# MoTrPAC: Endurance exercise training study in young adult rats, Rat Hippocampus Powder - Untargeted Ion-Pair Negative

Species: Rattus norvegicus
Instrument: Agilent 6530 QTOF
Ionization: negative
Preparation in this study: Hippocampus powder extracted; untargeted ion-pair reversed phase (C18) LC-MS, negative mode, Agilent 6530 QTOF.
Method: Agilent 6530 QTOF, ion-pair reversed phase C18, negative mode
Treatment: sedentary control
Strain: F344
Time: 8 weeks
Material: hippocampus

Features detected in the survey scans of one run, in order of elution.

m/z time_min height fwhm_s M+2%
958.008 14.49 1.4e3 22 -
944.014 14.49 1.3e3 13 -
551.020 14.49 1.1e3 19 -
491.307 14.49 1.1e3 12 -
1140.015 14.50 1.9e3 20 -
1020.011 14.50 1.5e3 26 -
1169.011 14.50 1.3e3 13 -
926.006 14.50 1.3e3 29 -
1061.003 14.50 1.2e3 23 -
723.021 14.50 1.1e3 12 -
402.289 14.50 1.1e3 14 -
496.303 14.52 3.4e3 18 -
573.302 14.52 1.9e3 17 -
390.303 14.52 1.6e3 25 -
1166.019 14.52 1.6e3 15 -
1027.009 14.52 1.4e3 10 -
1145.028 14.52 1.4e3 9 -
1046.008 14.52 1.4e3 9 -
976.005 14.52 1.2e3 14 -
1099.026 14.52 1.1e3 16 -
490.356 14.52 1.1e3 4 -
958.989 14.52 1.1e3 9 -
595.979 14.52 1.1e3 8 -
1188.037 14.54 2.1e3 36 -
205.155 14.54 2.0e3 4 -
1110.027 14.54 1.9e3 28 -
1180.025 14.54 1.9e3 17 -
388.237 14.54 1.8e3 5 -
1089.011 14.54 1.6e3 10 -
1108.010 14.54 1.6e3 9 -
1182.028 14.54 1.6e3 16 -
1068.019 14.54 1.5e3 14 -
472.329 14.54 1.5e3 6 -
1143.006 14.54 1.3e3 12 -
1037.000 14.54 1.1e3 12 -
1004.004 14.54 1.1e3 10 -
928.000 14.54 9.8e2 5 -
886.022 14.55 2.9e3 7 -
231.938 14.55 2.2e3 5 -
1122.994 14.55 2.1e3 19 -
685.269 14.55 2.0e3 5 -
1136.025 14.55 1.8e3 15 -
1174.031 14.55 1.8e3 28 -
1134.023 14.55 1.8e3 22 -
1162.020 14.55 1.6e3 14 -
1168.020 14.55 1.6e3 11 -
1058.012 14.55 1.6e3 11 -
1066.013 14.55 1.6e3 16 -
573.363 14.55 1.5e3 10 -
965.999 14.55 1.4e3 15 -
1032.013 14.55 1.4e3 17 -
663.297 14.55 1.3e3 6 -
996.020 14.55 1.3e3 6 -
1022.013 14.55 1.2e3 12 -
1127.002 14.55 1.2e3 8 -
1087.015 14.55 1.1e3 9 -
1075.007 14.55 1.1e3 10 -
1159.003 14.55 1.0e3 11 -
656.816 14.57 3.3e3 29 -
489.357 14.57 2.5e3 24 -
727.576 14.57 1.5e3 15 -
554.292 14.57 1.5e3 25 -
571.319 14.57 1.3e3 12 -
1008.010 14.57 1.3e3 11 -
898.007 14.57 1.0e3 13 -
1160.926 14.59 3.2e3 7 -
586.315 14.59 2.0e3 24 -
1114.013 14.59 1.4e3 17 -
1000.003 14.59 1.3e3 10 -
1076.979 14.59 1.2e3 10 -
942.003 14.59 1.0e3 23 -
543.359 14.60 3.7e3 7 -
1090.025 14.60 1.4e3 14 -
825.542 14.60 1.3e3 4 -
474.968 14.60 1.1e3 35 -
815.270 14.62 4.2e3 9 -
900.244 14.62 3.7e3 9 -
990.979 14.62 3.6e3 12 -
745.461 14.62 3.5e3 5 -
227.199 14.62 3.4e3 8 -
985.222 14.62 2.9e3 9 -
1070.194 14.62 2.7e3 5 -
494.285 14.62 2.3e3 30 -
505.340 14.62 2.2e3 8 -
498.291 14.62 1.5e3 6 -
688.217 14.62 1.5e3 5 -
515.287 14.62 1.5e3 4 -
858.166 14.62 1.2e3 7 -
957.992 14.62 1.0e3 11 -
645.119 14.62 9.6e2 6 -
518.261 14.64 2.8e3 4 -
1075.960 14.64 2.8e3 7 -
327.189 14.64 2.2e3 12 -
737.049 14.64 2.0e3 9 -
1155.176 14.64 1.9e3 7 -
527.319 14.64 1.8e3 7 -
398.140 14.64 1.6e3 10 -
112.984 14.64 1.6e3 21 -
754.513 14.64 1.5e3 4 -
1152.024 14.64 1.5e3 8 -
652.067 14.64 1.5e3 6 -
844.939 14.64 1.5e3 4 -
558.288 14.64 1.5e3 26 -
1034.991 14.64 1.3e3 7 -
932.002 14.64 1.2e3 9 -
1194.031 14.64 1.1e3 15 -
557.168 14.64 1.1e3 10 -
901.048 14.64 9.9e2 5 -
1161.930 14.64 9.8e2 6 -
822.597 14.65 1.6e3 17 -
475.331 14.65 1.5e3 14 -
1144.016 14.65 1.4e3 25 -
374.160 14.65 1.2e3 9 -
952.012 14.65 1.0e3 6 -
588.313 14.65 1.0e3 10 -
565.326 14.65 1.0e3 7 -
730.294 14.67 4.1e3 8 -
475.169 14.67 2.7e3 10 -
810.584 14.67 2.4e3 19 -
824.550 14.67 2.0e3 7 -
478.145 14.67 2.0e3 7 -
901.251 14.67 1.8e3 6 -
1086.034 14.67 1.3e3 10 -
554.445 14.67 1.3e3 6 -
1146.032 14.67 1.3e3 9 -
1071.203 14.67 1.2e3 8 -
1101.025 14.67 9.7e2 8 -
734.406 14.69 4.1e3 6 -
482.123 14.69 2.6e3 9 -
586.324 14.69 2.0e3 11 -
468.280 14.69 1.8e3 8 -
518.266 14.69 1.6e3 4 -
902.421 14.69 1.5e3 8 -
141.015 14.69 1.4e3 16 -
563.121 14.69 1.4e3 8 -
924.401 14.69 1.4e3 9 -
143.989 14.69 1.4e3 31 -
506.198 14.69 1.2e3 8 -
1047.020 14.69 1.1e3 7 -
1197.039 14.69 1.1e3 6 -
397.223 14.70 3.8e3 7 -
730.611 14.70 3.1e3 20 -
813.238 14.70 1.7e3 5 -
231.942 14.70 1.6e3 14 -
727.632 14.70 1.6e3 11 -
728.589 14.70 1.2e3 17 -
199.169 14.70 1.2e3 4 -
1174.037 14.70 1.1e3 8 -
551.318 14.70 9.9e2 11 -
1038.414 14.72 3.1e3 9 -
728.262 14.72 2.8e3 6 -
810.597 14.72 2.6e3 10 -
725.285 14.72 1.5e3 4 -
632.277 14.72 1.5e3 14 -
1150.025 14.72 9.6e2 7 -
783.286 14.74 4.2e3 6 -
1129.143 14.74 4.1e3 6 -
327.192 14.74 2.7e3 10 -
914.062 14.74 2.5e3 6 -
1123.394 14.74 2.3e3 6 -
441.250 14.74 2.2e3 6 -
656.828 14.74 2.1e3 6 -
485.278 14.74 2.0e3 8 -
880.435 14.74 1.9e3 9 -
497.310 14.74 1.8e3 7 -
871.236 14.74 1.6e3 6 -
865.291 14.74 1.3e3 5 -
876.217 14.74 1.2e3 5 -
732.617 14.74 9.7e2 11 -
570.325 14.75 3.1e3 19 -
868.268 14.75 1.6e3 6 -
390.310 14.75 1.6e3 11 -
728.639 14.75 1.1e3 17 -
1028.026 14.75 1.1e3 9 -
845.178 14.77 4.0e3 7 -
672.251 14.77 2.5e3 7 -
1159.520 14.77 2.2e3 4 -
573.320 14.77 1.7e3 8 -
529.297 14.77 1.6e3 6 -
542.302 14.77 1.3e3 15 -
541.311 14.77 1.2e3 7 -
498.304 14.77 1.2e3 7 -
63.993 14.77 9.6e2 18 -
557.277 14.79 3.2e3 5 -
1137.536 14.79 2.5e3 4 -
930.152 14.79 2.5e3 8 -
1100.104 14.79 2.4e3 7 -
1015.133 14.79 2.3e3 8 -
393.260 14.79 2.2e3 6 -
945.475 14.79 2.1e3 7 -
495.331 14.79 1.7e3 13 -
1181.503 14.79 1.4e3 4 -
641.251 14.79 1.2e3 6 -
882.610 14.79 1.0e3 11 -
522.301 14.80 4.0e3 7 -
557.424 14.80 3.4e3 6 -
967.457 14.80 2.0e3 8 -
667.618 14.80 1.9e3 12 -
571.851 14.80 1.5e3 10 -
495.296 14.80 1.3e3 11 -
917.440 14.80 1.2e3 7 -
809.540 14.84 3.9e3 12 -
557.341 14.84 3.9e3 5 -
411.134 14.84 3.7e3 8 -
557.385 14.84 3.7e3 6 -
658.369 14.84 3.6e3 6 -
389.280 14.84 3.0e3 12 -
731.569 14.84 2.0e3 12 -
981.946 14.84 1.6e3 12 -
489.331 14.84 1.5e3 8 -
674.311 14.84 1.3e3 8 -
984.927 14.84 1.3e3 12 -
576.333 14.84 1.3e3 6 -
823.555 14.84 1.1e3 6 -
668.578 14.84 1.0e3 12 -
450.229 14.84 1.0e3 6 -
852.520 14.84 9.6e2 6 -
561.319 14.87 1.6e3 11 -
571.154 14.87 1.1e3 6 -
634.287 14.87 1.1e3 6 -
750.016 14.89 4.3e3 8 -
552.290 14.89 3.9e3 8 -
834.987 14.89 3.6e3 8 -
507.234 14.89 3.2e3 6 -
554.261 14.89 2.5e3 12 -
651.327 14.89 2.4e3 9 -
758.278 14.89 2.4e3 8 -
492.128 14.89 2.1e3 8 -
1089.912 14.89 2.1e3 9 -
869.459 14.89 2.0e3 11 -
1004.930 14.89 1.9e3 9 -
953.421 14.89 1.9e3 11 -
741.752 14.89 1.9e3 8 -
928.018 14.89 1.8e3 7 -
1174.890 14.89 1.7e3 8 -
1039.960 14.89 1.7e3 12 -
497.276 14.89 1.5e3 8 -
721.362 14.89 1.5e3 6 -
618.252 14.89 1.0e3 10 -
367.189 14.90 2.9e3 5 -
919.958 14.90 2.9e3 9 -
572.274 14.90 2.8e3 6 -
673.307 14.90 2.3e3 8 -
489.154 14.90 2.1e3 9 -
843.251 14.90 1.8e3 8 -
826.725 14.90 1.8e3 12 -
1013.190 14.90 1.7e3 8 -
571.811 14.90 1.6e3 12 -
928.219 14.90 1.4e3 9 -
994.279 14.90 1.4e3 5 -
471.969 14.90 1.2e3 12 -
486.840 14.90 1.2e3 12 -
1081.639 14.90 1.2e3 8 -
328.171 14.90 1.1e3 8 -
389.971 14.90 1.0e3 12 -
811.539 14.90 9.8e2 9 -
949.094 14.92 4.1e3 12 -
957.358 14.92 3.6e3 9 -
470.226 14.92 2.6e3 12 -
1042.328 14.92 2.2e3 8 -
1127.302 14.92 1.6e3 8 -
836.391 14.92 1.2e3 12 -
824.545 14.92 9.5e2 11 -
628.319 14.94 2.5e3 9 -
714.244 14.95 4.1e3 7 -
496.276 14.95 4.0e3 14 -
688.237 14.95 3.9e3 5 -
868.455 14.95 3.7e3 11 -
1034.066 14.95 3.5e3 11 -
1071.465 14.95 3.4e3 6 -
1091.529 14.95 3.3e3 7 -
411.214 14.95 3.3e3 6 -
892.448 14.95 3.2e3 8 29
708.297 14.95 3.1e3 7 -
711.270 14.95 2.4e3 7 -
826.408 14.95 2.3e3 12 -
884.187 14.95 2.3e3 7 -
799.214 14.95 1.9e3 7 -
1119.037 14.95 1.8e3 12 -
773.205 14.95 1.6e3 8 -
848.390 14.95 1.6e3 8 -
727.538 14.95 1.4e3 12 -
1054.130 14.95 1.3e3 9 -
770.228 14.95 1.2e3 5 -
954.424 14.95 1.1e3 8 -
755.156 14.97 4.1e3 6 -
1152.502 14.97 4.0e3 6 -
597.260 14.97 3.1e3 7 -
925.096 14.97 2.2e3 6 -
493.302 14.97 1.8e3 12 -
969.157 14.97 1.3e3 7 -
475.293 14.97 1.2e3 12 -
769.269 14.97 9.9e2 11 -
714.260 14.99 4.0e3 7 -
143.982 14.99 1.7e3 9 -
870.478 14.99 1.5e3 7 -
969.174 14.99 1.5e3 13 -
882.563 14.99 1.2e3 11 -
1033.941 14.99 9.4e2 8 -
934.179 15.04 1.3e3 8 -
882.532 15.05 2.8e3 5 -
945.230 15.05 2.7e3 5 -
573.305 15.05 2.0e3 4 -
679.305 15.05 2.0e3 5 -
502.289 15.05 1.9e3 5 -
312.172 15.05 1.8e3 5 -
475.329 15.05 1.6e3 5 -
671.350 15.05 1.5e3 5 -
849.201 15.05 1.5e3 5 -
511.296 15.05 1.4e3 5 -
665.093 15.05 1.4e3 5 -
584.343 15.05 1.2e3 5 -
486.875 15.05 1.1e3 5 -
984.994 15.05 1.1e3 5 -
580.118 15.05 1.0e3 5 -
476.278 15.05 1.0e3 4 -
337.206 15.07 3.2e3 5 -
509.155 15.07 3.1e3 5 -
810.600 15.07 2.1e3 5 -
130.945 15.07 2.0e3 5 -
849.065 15.07 1.7e3 5 -
565.277 15.07 1.7e3 4 -
401.899 15.07 1.6e3 5 -
934.041 15.07 1.5e3 5 -
657.331 15.07 1.3e3 4 -
1019.020 15.07 1.1e3 5 -
864.187 15.07 1.1e3 4 -
472.003 15.07 1.0e3 5 -
836.253 15.07 9.5e2 5 -
682.284 15.09 3.7e3 5 -
604.407 15.09 3.6e3 5 -
975.498 15.09 3.3e3 4 -
494.296 15.09 3.2e3 29 -
568.255 15.09 3.2e3 5 -
730.621 15.09 2.9e3 5 24
826.785 15.09 2.9e3 5 -
996.739 15.09 2.8e3 5 -
679.110 15.09 2.8e3 5 -
389.309 15.09 2.8e3 5 -
470.262 15.09 2.8e3 5 -
594.132 15.09 2.4e3 5 -
767.258 15.09 2.2e3 5 -
570.328 15.09 2.2e3 4 -
307.195 15.09 2.2e3 4 -
647.318 15.09 2.2e3 7 -
727.379 15.09 1.8e3 5 -
681.299 15.09 1.5e3 6 -
852.235 15.09 1.4e3 5 -
955.975 15.09 1.2e3 5 -
387.025 15.09 1.1e3 5 -
790.585 15.09 1.1e3 5 -
937.214 15.09 1.1e3 4 -
1103.996 15.09 1.1e3 5 -
496.312 15.10 4.2e3 5 -
405.260 15.10 3.8e3 4 -
911.763 15.10 2.8e3 5 -
1166.694 15.10 2.5e3 5 -
764.087 15.10 2.2e3 5 -
653.232 15.10 1.7e3 4 -
727.642 15.10 1.4e3 5 -
495.140 15.10 1.1e3 5 -
1033.991 15.10 9.7e2 5 -
711.328 15.15 1.9e3 5 -
640.281 15.15 1.4e3 6 -
742.340 15.17 1.1e3 5 -
646.324 15.19 1.3e3 17 -
657.277 15.20 1.7e3 12 -
729.394 15.20 1.3e3 12 -
741.810 15.22 3.6e3 4 -
911.763 15.22 3.1e3 4 -
340.205 15.22 2.6e3 3 -
570.331 15.22 2.1e3 10 -
733.228 15.22 2.0e3 5 -
611.272 15.22 1.4e3 5 -
646.368 15.22 1.3e3 5 -
545.280 15.22 1.1e3 9 -
1141.142 15.22 1.0e3 4 -
709.370 15.22 9.9e2 6 -
818.205 15.22 9.7e2 5 -
479.297 15.24 4.3e3 5 -
673.369 15.24 4.1e3 7 -
563.273 15.24 3.9e3 5 -
924.371 15.24 2.8e3 6 -
496.314 15.24 2.5e3 8 -
1178.178 15.24 2.5e3 4 -
527.336 15.24 2.3e3 7 -
801.235 15.24 2.3e3 5 -
648.249 15.24 1.9e3 5 -
469.284 15.24 1.8e3 5 -
493.338 15.24 1.5e3 10 -
760.427 15.24 1.3e3 7 -
604.406 15.24 1.3e3 4 -
737.396 15.24 1.2e3 7 -
946.352 15.24 1.1e3 4 -
779.406 15.24 9.6e2 8 -
665.342 15.25 4.3e3 6 -
923.247 15.25 4.0e3 6 -
670.393 15.25 3.8e3 7 -
1008.224 15.25 2.9e3 5 -
1093.201 15.25 2.8e3 5 -
